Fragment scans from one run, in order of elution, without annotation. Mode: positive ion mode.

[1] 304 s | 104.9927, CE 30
[91.0302, 634]
[61.0850, 1000]
[57.0826, 524]

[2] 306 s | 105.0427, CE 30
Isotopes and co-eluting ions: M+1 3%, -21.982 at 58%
[61.0848, 1000]

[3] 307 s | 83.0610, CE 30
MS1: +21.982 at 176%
[83.0610, 1000]
[56.0502, 41]

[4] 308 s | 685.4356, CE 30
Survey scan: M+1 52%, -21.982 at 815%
[685.4359, 1000]
[670.4122, 6]

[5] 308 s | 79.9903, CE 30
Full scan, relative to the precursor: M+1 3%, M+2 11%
[67.0694, 258]
[53.0393, 1000]

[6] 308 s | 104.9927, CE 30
[91.5966, 911]
[91.2765, 937]
[89.1397, 983]
[77.5126, 950]
[63.8813, 1000]
[63.2044, 814]

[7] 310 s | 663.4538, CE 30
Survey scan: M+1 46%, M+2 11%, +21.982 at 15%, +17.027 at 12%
[551.3286, 138]
[495.2660, 1000]
[439.2033, 425]
[383.1406, 82]
[57.0706, 25]

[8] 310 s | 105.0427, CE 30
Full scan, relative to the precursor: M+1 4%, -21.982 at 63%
[105.0450, 1000]
[94.1855, 976]
[76.7554, 754]
[68.3309, 899]
[67.5356, 858]
[64.6374, 838]
[61.0849, 849]
[58.6442, 759]
[58.5119, 901]

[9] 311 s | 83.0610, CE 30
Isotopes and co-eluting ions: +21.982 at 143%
[83.0610, 1000]
[56.0502, 39]

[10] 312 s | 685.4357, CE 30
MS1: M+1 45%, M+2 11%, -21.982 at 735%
[685.4356, 1000]

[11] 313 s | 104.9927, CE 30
[54.9388, 1000]

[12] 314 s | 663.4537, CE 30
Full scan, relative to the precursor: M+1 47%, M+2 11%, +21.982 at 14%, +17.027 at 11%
[551.3286, 140]
[495.2660, 1000]
[439.2034, 437]
[383.1406, 80]
[57.0706, 24]

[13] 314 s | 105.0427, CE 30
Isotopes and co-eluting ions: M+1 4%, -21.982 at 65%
[61.0849, 1000]
[54.9425, 796]
[54.0488, 637]

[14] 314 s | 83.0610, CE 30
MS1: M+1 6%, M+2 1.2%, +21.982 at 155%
[83.0610, 1000]
[56.0502, 40]

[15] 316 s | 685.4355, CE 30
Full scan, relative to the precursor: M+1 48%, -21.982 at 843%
[685.4356, 1000]
[670.4094, 7]

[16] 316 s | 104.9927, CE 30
[87.7794, 732]
[68.4027, 573]
[61.8442, 763]
[61.0849, 1000]
[53.1153, 639]

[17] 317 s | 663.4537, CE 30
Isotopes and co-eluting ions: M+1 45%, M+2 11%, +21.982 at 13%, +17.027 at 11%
[551.3287, 136]
[495.2661, 1000]
[439.2034, 426]
[383.1406, 84]
[57.0706, 32]

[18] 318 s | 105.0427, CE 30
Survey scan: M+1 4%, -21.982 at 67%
[103.0545, 1000]
[78.9190, 951]
[72.0549, 922]
[69.8820, 794]

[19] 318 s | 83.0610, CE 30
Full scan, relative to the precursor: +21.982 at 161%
[83.0610, 1000]
[56.0502, 32]
[55.0550, 5]

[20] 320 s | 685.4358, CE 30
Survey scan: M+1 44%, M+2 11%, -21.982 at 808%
[685.4360, 1000]
[670.4139, 5]

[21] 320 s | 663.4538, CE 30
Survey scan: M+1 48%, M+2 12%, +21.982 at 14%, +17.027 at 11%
[551.3285, 141]
[495.2659, 1000]
[439.2032, 426]
[383.1406, 82]
[57.0706, 24]

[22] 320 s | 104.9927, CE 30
[70.9979, 674]
[61.0849, 1000]

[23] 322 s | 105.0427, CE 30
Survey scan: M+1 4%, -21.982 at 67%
[99.1540, 972]
[53.2482, 773]
[52.5161, 1000]

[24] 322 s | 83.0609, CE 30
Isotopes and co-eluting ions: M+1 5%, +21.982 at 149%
[83.0610, 1000]
[56.0502, 41]

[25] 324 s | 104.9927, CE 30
[62.6420, 678]
[60.0814, 1000]
[52.8384, 800]
[50.8599, 732]

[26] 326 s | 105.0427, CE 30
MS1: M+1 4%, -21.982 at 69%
[85.8758, 948]
[59.9346, 1000]

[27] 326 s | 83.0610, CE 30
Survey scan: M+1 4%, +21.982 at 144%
[83.0611, 1000]
[56.0502, 42]

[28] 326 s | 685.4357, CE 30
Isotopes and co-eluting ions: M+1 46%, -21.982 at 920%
[685.4359, 1000]
[670.4125, 9]

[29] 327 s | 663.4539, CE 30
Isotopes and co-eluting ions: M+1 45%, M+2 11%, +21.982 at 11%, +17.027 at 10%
[551.3284, 137]
[495.2658, 1000]
[439.2032, 426]
[383.1405, 84]
[57.0706, 23]

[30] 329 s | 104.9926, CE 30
[84.9187, 547]
[61.0849, 1000]
[53.0409, 619]

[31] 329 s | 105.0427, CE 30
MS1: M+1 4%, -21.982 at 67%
[98.6397, 916]
[81.5101, 1000]
[73.6475, 829]

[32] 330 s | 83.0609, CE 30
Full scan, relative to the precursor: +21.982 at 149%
[83.0610, 1000]
[56.0502, 35]

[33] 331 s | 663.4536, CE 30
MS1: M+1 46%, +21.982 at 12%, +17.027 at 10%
[551.3282, 146]
[495.2657, 1000]
[439.2031, 443]
[383.1404, 85]
[57.0706, 27]

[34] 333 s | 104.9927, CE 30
[86.1694, 1000]
[76.7557, 916]
[67.7882, 869]
[61.0849, 849]
[60.4157, 804]

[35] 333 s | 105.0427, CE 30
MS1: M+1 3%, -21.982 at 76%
[94.0055, 885]
[81.0900, 910]
[79.0548, 1000]
[58.0627, 843]

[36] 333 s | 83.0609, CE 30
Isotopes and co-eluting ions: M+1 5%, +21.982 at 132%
[83.0610, 1000]
[56.0502, 36]
[55.0550, 7]

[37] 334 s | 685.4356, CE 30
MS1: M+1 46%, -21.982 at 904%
[685.4356, 1000]

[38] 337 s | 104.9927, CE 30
[86.0169, 1000]
[77.0795, 787]
[61.0849, 901]
[60.0814, 880]
[54.0246, 893]

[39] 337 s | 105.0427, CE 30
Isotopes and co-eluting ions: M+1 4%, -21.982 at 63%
[91.0381, 710]
[61.9499, 598]
[60.0814, 1000]
[58.0468, 589]
[57.8894, 611]

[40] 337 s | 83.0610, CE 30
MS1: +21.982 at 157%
[83.0610, 1000]
[56.0502, 35]

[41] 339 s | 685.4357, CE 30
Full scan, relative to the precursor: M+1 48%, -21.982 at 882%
[685.4357, 1000]
[670.4150, 7]

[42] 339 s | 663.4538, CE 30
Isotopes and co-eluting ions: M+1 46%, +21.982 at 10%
[551.3289, 142]
[495.2663, 1000]
[439.2036, 427]
[383.1408, 83]
[57.0706, 29]

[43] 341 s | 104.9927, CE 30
[93.1393, 1000]

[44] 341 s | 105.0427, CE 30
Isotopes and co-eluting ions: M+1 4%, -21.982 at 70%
[76.8799, 1000]
[61.9678, 977]

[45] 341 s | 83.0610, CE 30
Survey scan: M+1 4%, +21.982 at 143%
[83.0610, 1000]
[56.0502, 41]

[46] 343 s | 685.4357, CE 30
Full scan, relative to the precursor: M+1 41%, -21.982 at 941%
[685.4359, 1000]

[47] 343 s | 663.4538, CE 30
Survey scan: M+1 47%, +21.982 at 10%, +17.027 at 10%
[551.3288, 137]
[495.2662, 1000]
[439.2035, 429]
[383.1407, 86]
[57.0706, 28]

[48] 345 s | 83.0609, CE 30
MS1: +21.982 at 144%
[83.0610, 1000]
[56.0502, 39]

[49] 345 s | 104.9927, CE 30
[89.9616, 816]
[64.8973, 707]
[61.0848, 1000]

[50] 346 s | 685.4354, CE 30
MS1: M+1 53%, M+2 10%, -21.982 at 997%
[685.4357, 1000]
[670.4141, 6]

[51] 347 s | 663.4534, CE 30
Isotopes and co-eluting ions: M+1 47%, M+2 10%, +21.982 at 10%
[551.3284, 138]
[495.2659, 1000]
[439.2032, 418]
[383.1406, 80]
[57.0706, 26]

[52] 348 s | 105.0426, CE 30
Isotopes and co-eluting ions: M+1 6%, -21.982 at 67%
[75.0140, 1000]
[53.0377, 969]

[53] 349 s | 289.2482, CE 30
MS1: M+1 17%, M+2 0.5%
[200.1647, 1000]
[106.0867, 22]

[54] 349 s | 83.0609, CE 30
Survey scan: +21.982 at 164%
[83.0610, 1000]
[56.0502, 36]

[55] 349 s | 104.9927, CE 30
[98.9025, 624]
[79.0549, 679]
[61.0850, 1000]
[60.0816, 989]
[55.9493, 633]

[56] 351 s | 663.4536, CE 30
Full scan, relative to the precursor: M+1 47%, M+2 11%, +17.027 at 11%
[551.3286, 144]
[495.2660, 1000]
[439.2033, 441]
[383.1406, 85]
[57.0706, 27]

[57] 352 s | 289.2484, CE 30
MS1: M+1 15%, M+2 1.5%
[200.1647, 1000]

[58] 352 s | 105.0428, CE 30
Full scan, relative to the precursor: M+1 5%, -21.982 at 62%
[84.6903, 788]
[68.4585, 1000]
[60.0045, 776]
[50.4431, 883]

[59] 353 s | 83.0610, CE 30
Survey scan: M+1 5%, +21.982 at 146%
[83.0610, 1000]
[56.0502, 39]

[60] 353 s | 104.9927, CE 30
[84.0226, 720]
[61.0848, 1000]
[59.0114, 660]

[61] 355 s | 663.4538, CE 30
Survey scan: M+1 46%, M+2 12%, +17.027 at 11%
[551.3287, 135]
[495.2660, 1000]
[439.2033, 443]
[383.1407, 84]
[57.0706, 25]

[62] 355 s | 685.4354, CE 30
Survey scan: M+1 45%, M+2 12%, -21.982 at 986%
[685.4359, 1000]
[670.4133, 6]

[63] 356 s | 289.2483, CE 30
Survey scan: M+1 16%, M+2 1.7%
[200.1647, 1000]

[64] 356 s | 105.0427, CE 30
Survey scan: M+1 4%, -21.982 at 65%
[103.3327, 968]
[82.3771, 984]
[58.1944, 959]
[52.9454, 1000]
[51.4214, 955]

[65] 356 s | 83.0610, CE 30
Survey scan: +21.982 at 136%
[83.0610, 1000]
[56.0502, 49]

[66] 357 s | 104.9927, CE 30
[93.9177, 895]
[79.9938, 924]
[79.0551, 976]
[61.0849, 1000]

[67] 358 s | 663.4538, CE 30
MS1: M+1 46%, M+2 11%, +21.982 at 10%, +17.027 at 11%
[551.3287, 142]
[495.2663, 1000]
[439.2036, 441]
[383.1408, 86]
[57.0706, 27]

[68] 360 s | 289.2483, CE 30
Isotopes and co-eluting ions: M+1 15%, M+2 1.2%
[200.1647, 1000]
[106.0867, 20]

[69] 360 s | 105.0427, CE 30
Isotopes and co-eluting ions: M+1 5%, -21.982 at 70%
[103.0341, 740]
[61.0849, 788]
[60.0815, 1000]

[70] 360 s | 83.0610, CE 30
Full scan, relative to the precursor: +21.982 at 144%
[83.0610, 1000]
[56.0502, 44]
[55.0549, 6]

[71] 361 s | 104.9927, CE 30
[103.1165, 1000]

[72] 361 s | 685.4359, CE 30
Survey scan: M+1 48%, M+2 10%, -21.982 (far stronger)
[685.4359, 1000]

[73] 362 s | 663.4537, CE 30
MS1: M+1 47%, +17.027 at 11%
[551.3286, 136]
[495.2661, 1000]
[439.2034, 436]
[383.1406, 89]
[57.0706, 31]

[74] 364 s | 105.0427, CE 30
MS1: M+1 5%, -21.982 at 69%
[94.8772, 952]
[72.0700, 1000]
[56.8956, 899]

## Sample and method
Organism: Mus musculus
Acquired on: Thermo Q Exactive HF-X Orbitrap
Material: Liver
Treatment: fed (control)
Method: HILIC positive mode
Extract: acetonitrile/methanol/water 4/4/2
Genotype: wild type
This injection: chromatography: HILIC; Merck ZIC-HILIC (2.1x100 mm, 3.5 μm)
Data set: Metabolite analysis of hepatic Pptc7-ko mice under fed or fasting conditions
